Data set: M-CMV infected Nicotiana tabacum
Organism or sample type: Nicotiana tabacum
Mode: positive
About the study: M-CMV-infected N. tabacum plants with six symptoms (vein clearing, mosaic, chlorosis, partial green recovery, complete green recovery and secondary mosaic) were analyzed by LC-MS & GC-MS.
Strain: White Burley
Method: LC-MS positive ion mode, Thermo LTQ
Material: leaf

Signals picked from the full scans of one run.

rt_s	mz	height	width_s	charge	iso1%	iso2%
38	668.6	1.5e4	4	-	-	-
38	764.5	1.5e4	4	-	-	-
38	610.3	1.4e4	2	-	-	-
38	846.6	1.2e4	2	1	55	-
38	770.9	1.2e4	2	-	-	-
38	584.7	1.2e4	3	-	-	-
38	745.6	1.1e4	4	-	-	-
38	632.7	3.7e4	1	1	15	-
38	464.9	3.6e4	2	-	-	-
38	189.1	3.6e4	4	-	-	-
38	380.9	3.5e4	1	-	-	-
38	295.0	3.2e4	2	-	-	-
38	800.5	3.1e4	2	-	-	-
38	297.1	3.0e4	1	-	-	-
38	259.0	2.9e4	2	-	-	-
38	884.5	2.9e4	2	-	-	-
38	634.9	2.0e4	2	1	28	-
38	597.0	2.0e4	6	-	-	-
38	886.6	1.8e4	2	-	-	-
38	345.0	1.4e4	3	-	-	-
38	969.8	1.4e4	3	-	-	-
38	631.7	1.3e4	1	-	-	-
38	841.6	1.3e4	2	-	-	-
38	968.6	1.3e4	3	-	-	-
38	814.7	1.3e4	1	-	-	-
39	213.2	5.3e4	2	-	-	-
39	462.8	4.9e4	3	1	31	-
39	113.0	2.8e4	1	-	-	-
39	532.9	2.4e4	7	-	-	-
39	281.0	2.3e4	2	-	-	-
39	620.7	2.2e4	5	-	-	-
39	223.1	2.1e4	2	-	-	-
39	144.1	2.1e4	1	-	-	-
39	197.1	2.0e4	2	-	-	-
39	671.7	1.8e4	3	-	-	-
39	194.2	1.7e4	1	-	-	-
39	700.7	1.6e4	1	1	70	-
39	296.4	1.6e4	3	-	-	-
39	594.0	1.6e4	4	-	-	-
39	452.9	1.5e4	1	-	-	-
